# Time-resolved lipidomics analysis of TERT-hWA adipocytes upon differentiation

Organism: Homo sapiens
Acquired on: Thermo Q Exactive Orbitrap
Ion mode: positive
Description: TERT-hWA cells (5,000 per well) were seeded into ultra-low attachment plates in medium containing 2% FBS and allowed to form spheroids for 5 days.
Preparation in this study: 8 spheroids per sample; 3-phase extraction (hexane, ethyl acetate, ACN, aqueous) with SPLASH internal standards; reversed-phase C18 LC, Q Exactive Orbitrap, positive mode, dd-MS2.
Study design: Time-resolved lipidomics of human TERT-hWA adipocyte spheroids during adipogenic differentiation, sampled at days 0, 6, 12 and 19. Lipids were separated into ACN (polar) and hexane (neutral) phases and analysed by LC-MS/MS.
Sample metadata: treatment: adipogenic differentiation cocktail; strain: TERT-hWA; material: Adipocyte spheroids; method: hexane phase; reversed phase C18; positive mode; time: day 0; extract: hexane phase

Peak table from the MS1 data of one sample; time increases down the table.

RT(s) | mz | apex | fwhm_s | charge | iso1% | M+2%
263 | 295.2633 | 4.9e4 | 14 | - | - | -
263 | 338.7967 | 3.3e4 | 46 | - | - | -
263 | 268.1548 | 3.0e4 | 59 | - | - | -
266 | 446.3634 | 1.5e5 | 8 | - | - | -
266 | 330.3005 | 1.4e5 | 19 | - | - | -
266 | 579.4271 | 4.2e4 | 51 | 2 | 63 | -
268 | 256.2638 | 1.4e5 | 56 | - | - | -
268 | 385.1543 | 2.8e4 | 16 | - | - | -
268 | 280.0971 | 2.7e4 | 40 | - | - | -
268 | 299.2585 | 2.1e4 | 19 | - | - | -
271 | 486.3585 | 6.3e4 | 13 | - | - | -
271 | 391.3418 | 6.0e4 | 16 | - | - | -
271 | 391.1079 | 2.4e4 | 30 | - | - | -
274 | 400.2851 | 1.4e5 | 11 | - | - | -
274 | 282.2795 | 9.4e4 | 16 | - | - | -
274 | 535.4012 | 5.5e4 | 59 | 2 | 61 | -
274 | 374.8395 | 3.6e4 | 230 | - | - | -
274 | 506.3298 | 3.3e4 | 13 | - | - | -
276 | 349.3510 | 4.2e4 | 35 | - | - | -
276 | 513.8898 | 4.1e4 | 32 | - | - | -
276 | 300.1809 | 3.6e4 | 97 | - | - | -
276 | 554.7857 | 3.3e4 | 32 | - | - | -
279 | 392.3739 | 1.7e5 | 24 | 1 | 30 | -
279 | 347.3159 | 9.9e4 | 16 | - | - | -
279 | 491.3743 | 6.1e4 | 70 | - | - | -
279 | 307.8571 | 3.8e4 | 273 | - | - | -
279 | 369.2982 | 3.2e4 | 11 | - | - | -
282 | 469.3622 | 4.6e4 | 48 | - | - | -
282 | 557.9158 | 3.5e4 | 48 | - | - | -
282 | 450.3796 | 3.5e4 | 81 | - | - | -
282 | 339.2877 | 3.3e4 | 27 | - | - | -
284 | 406.3296 | 1.7e5 | 105 | 1 | 27 | -
284 | 384.3477 | 1.5e5 | 108 | - | - | -
284 | 385.2356 | 8.9e4 | 78 | - | - | -
284 | 480.3898 | 3.3e4 | 27 | - | - | -
284 | 285.1311 | 2.6e4 | 48 | - | - | -
287 | 325.2716 | 8.1e4 | 29 | - | - | -
287 | 271.0330 | 7.4e4 | 97 | - | - | -
287 | 408.2549 | 5.3e4 | 13 | - | - | -
287 | 422.3042 | 3.5e4 | 43 | - | - | -
